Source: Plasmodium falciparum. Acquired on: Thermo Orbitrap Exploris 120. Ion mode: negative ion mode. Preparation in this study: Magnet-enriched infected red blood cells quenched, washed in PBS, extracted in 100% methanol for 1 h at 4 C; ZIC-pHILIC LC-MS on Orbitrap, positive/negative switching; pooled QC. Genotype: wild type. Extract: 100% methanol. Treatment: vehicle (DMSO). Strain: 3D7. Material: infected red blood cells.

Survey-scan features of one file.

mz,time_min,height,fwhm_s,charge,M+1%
167.983,16.79,1.0e5,48,-,-
166.054,16.80,4.5e5,8,-,-
187.061,16.85,7.4e4,172,-,-
254.884,17.03,9.7e4,36,-,-
166.984,17.08,6.4e5,42,-,-
272.894,17.14,1.5e5,43,-,-
121.041,17.19,9.7e4,11,-,-
448.230,17.20,1.6e5,61,-,-
170.997,17.25,3.3e5,43,-,-
121.041,17.33,1.1e5,11,-,-
195.906,17.45,2.9e5,13,-,-
192.911,17.45,9.3e4,4,-,-
117.929,17.45,8.5e4,5,-,-
121.041,17.58,1.0e5,7,-,-
116.928,17.59,4.6e5,6,-,-
116.928,17.65,3.1e5,10,-,-
164.035,17.67,2.3e5,135,-,-
611.403,17.68,2.1e5,30,-,-
184.958,17.70,2.5e5,5,-,-
327.181,17.70,1.0e5,16,-,-
244.961,17.70,8.4e4,5,-,-
181.014,17.70,7.9e4,14,-,-
385.093,17.70,7.5e4,10,-,-
220.971,17.70,7.1e4,4,-,-
310.902,17.72,6.8e5,4,-,-
251.096,17.72,6.5e5,7,1,11
236.105,17.72,6.5e5,13,-,-
292.892,17.72,6.4e5,4,-,-
356.171,17.72,5.9e5,6,1,21
210.932,17.72,5.7e5,4,-,-
154.947,17.72,5.0e5,5,-,-
127.948,17.72,4.5e5,4,-,-
235.954,17.72,4.5e5,4,-,-
286.912,17.72,3.7e5,4,-,-
173.957,17.72,3.3e5,5,1,12
95.976,17.72,3.3e5,6,-,-
139.007,17.72,3.0e5,11,-,-
272.883,17.72,2.9e5,8,-,-
545.118,17.72,2.9e5,5,-,-
313.931,17.72,2.7e5,4,-,-
200.986,17.72,2.6e5,3,-,-
329.153,17.72,2.4e5,9,1,21
370.869,17.72,2.4e5,3,-,-
474.843,17.72,2.1e5,9,-,-
174.955,17.72,2.0e5,6,-,-
288.909,17.72,1.9e5,5,-,-
414.876,17.72,1.8e5,8,-,-
463.191,17.72,1.8e5,4,-,-
304.928,17.72,1.7e5,5,-,-
240.067,17.72,1.6e5,15,-,-
269.941,17.72,1.6e5,5,-,-
347.918,17.72,1.6e5,3,-,-
309.171,17.72,1.4e5,12,1,19
200.002,17.72,1.4e5,5,-,-
357.062,17.72,1.3e5,11,-,-
311.902,17.72,1.3e5,3,-,-
233.924,17.72,1.3e5,5,-,-
425.061,17.72,1.2e5,4,-,-
252.884,17.72,1.2e5,5,-,-
461.159,17.72,1.1e5,8,-,-
209.934,17.72,1.1e5,4,-,-
168.981,17.72,1.1e5,8,-,-
293.891,17.72,1.1e5,5,-,-
199.007,17.72,1.0e5,11,-,-
254.883,17.72,1.0e5,8,-,-
112.937,17.72,9.8e4,7,-,-
154.965,17.72,9.7e4,4,-,-
234.921,17.72,9.6e4,5,-,-
82.954,17.72,9.2e4,8,-,-
78.919,17.72,9.1e4,4,-,-
279.065,17.72,9.0e4,3,-,-
296.044,17.72,8.3e4,5,-,-
366.047,17.72,7.6e4,6,-,-
332.860,17.72,7.3e4,4,-,-
342.134,17.72,7.2e4,13,-,-
194.940,17.72,7.1e4,7,-,-
273.883,17.72,7.0e4,8,-,-
137.987,17.72,6.6e4,7,-,-
390.950,17.72,6.4e4,5,-,-
396.865,17.73,1.2e5,16,-,-
312.972,17.73,7.0e4,5,-,-
587.359,17.75,2.0e5,9,1,38
293.187,17.76,7.4e4,10,-,-
136.991,17.78,8.8e4,10,-,-
123.902,17.79,6.7e5,5,-,-
252.924,17.79,3.6e5,6,-,-
234.914,17.79,3.3e5,6,-,-
174.947,17.79,2.5e5,12,-,-
312.891,17.79,2.3e5,6,-,-
330.902,17.79,1.9e5,7,-,-
386.176,17.79,1.4e5,15,-,-
420.227,17.79,1.1e5,5,-,-
237.109,17.79,1.0e5,16,-,-
387.168,17.79,9.8e4,8,-,-
348.912,17.79,8.2e4,5,-,-
295.182,17.81,1.3e5,12,-,-
533.310,17.81,1.2e5,6,2,64
519.344,17.81,1.0e5,9,-,-
299.863,17.81,8.4e4,7,-,-
391.153,17.81,7.6e4,6,-,-
93.020,17.81,6.8e4,20,-,-
366.035,17.81,6.5e4,12,-,-
134.865,17.81,6.5e4,10,-,-
451.150,17.82,7.4e5,13,-,-
357.141,17.82,6.1e5,11,1,16
745.513,17.82,3.4e5,8,1,48
479.181,17.82,3.1e5,11,1,22
191.020,17.82,2.9e5,13,-,-
111.000,17.82,2.8e5,26,-,-
571.368,17.82,2.4e5,7,1,38
585.383,17.82,1.8e5,7,-,-
220.147,17.82,1.5e5,16,-,-
121.041,17.82,1.2e5,35,-,-
238.892,17.82,1.2e5,7,-,-
547.317,17.82,1.1e5,10,-,-
524.327,17.82,9.9e4,13,-,-
599.399,17.82,7.7e4,5,-,-
348.935,17.82,7.0e4,12,-,-
254.913,17.82,6.4e4,11,-,-
221.155,17.84,6.7e5,33,-,-
548.312,17.84,4.2e5,7,-,-
261.137,17.84,4.1e5,11,-,-
399.188,17.84,3.8e5,15,1,28
623.333,17.84,3.0e5,7,1,26
591.344,17.84,2.6e5,14,-,-
285.134,17.84,2.2e5,13,-,-
490.306,17.84,2.1e5,10,-,-
308.057,17.84,1.8e5,13,-,-
263.135,17.84,1.4e5,11,-,-
132.868,17.84,1.2e5,16,-,-
531.335,17.84,1.0e5,8,-,-
242.176,17.84,9.9e4,14,-,-
569.265,17.84,9.7e4,17,-,-
823.493,17.84,9.0e4,9,-,-
565.273,17.84,8.7e4,5,-,-
186.073,17.84,7.1e4,12,-,-
178.067,17.85,5.3e5,10,-,-
703.432,17.85,2.5e5,9,1,39
171.139,17.85,2.5e5,17,-,-
276.932,17.85,1.8e5,14,-,-
90.010,17.85,1.6e5,29,-,-
529.127,17.85,1.3e5,14,-,-
193.080,17.85,1.2e5,13,-,-
837.509,17.85,9.5e4,5,-,-
439.140,17.85,8.3e4,16,-,-
236.903,17.85,6.9e4,6,-,-
199.090,17.87,6.7e5,9,2,26
336.898,17.87,3.3e5,17,1,24
786.530,17.87,3.1e5,27,-,-
452.152,17.87,1.3e5,12,-,-
655.321,17.87,1.2e5,18,-,-
306.077,17.87,1.0e5,18,-,-
563.313,17.87,9.2e4,7,-,-
78.959,17.87,8.6e4,16,-,-
179.065,17.87,7.5e4,10,-,-
834.529,17.87,6.8e4,5,-,-
290.176,17.87,6.6e4,7,-,-
465.165,17.88,4.7e5,13,1,22
810.529,17.88,3.6e5,32,1,40
627.284,17.88,2.0e5,11,1,39
276.197,17.88,1.7e5,16,-,-
244.985,17.88,1.6e5,8,-,-
185.576,17.88,1.5e5,8,-,-
202.984,17.88,1.1e5,12,-,-
863.566,17.88,1.1e5,9,-,-
543.143,17.88,9.7e4,10,-,-
328.156,17.88,7.7e4,16,-,-
111.020,17.88,6.7e4,19,-,-
495.323,17.90,4.7e5,21,-,-
95.980,17.90,3.7e5,11,-,-
531.255,17.90,3.3e5,12,1,33
789.548,17.90,3.0e5,31,-,-
421.226,17.90,2.6e5,30,-,-
224.166,17.90,1.5e5,8,-,-
206.155,17.90,1.4e5,17,-,-
294.135,17.90,1.4e5,12,-,-
714.508,17.90,1.1e5,15,-,-
209.155,17.90,1.1e5,20,-,-
257.176,17.90,1.1e5,8,-,-
167.058,17.90,9.9e4,21,-,-
330.050,17.90,9.0e4,8,-,-
777.521,17.90,8.4e4,8,-,-
294.982,17.90,6.8e4,6,-,-
225.150,17.90,6.8e4,16,-,-
580.284,17.91,3.8e5,9,1,25
361.260,17.91,2.1e5,34,-,-
185.155,17.91,1.4e5,15,-,-
230.986,17.91,1.1e5,5,-,-
377.142,17.91,9.9e4,14,-,-
335.902,17.91,9.6e4,16,-,-
864.570,17.91,9.3e4,11,-,-
663.426,17.91,8.9e4,16,-,-
612.406,17.91,8.8e4,12,-,-
661.422,17.91,8.1e4,7,-,-
696.511,17.91,7.9e4,8,-,-
278.140,17.91,7.9e4,5,-,-
492.871,17.91,7.2e4,10,-,-
763.561,17.91,6.8e4,9,-,-
579.289,17.91,6.7e4,5,-,-
76.970,17.93,6.3e5,15,-,-
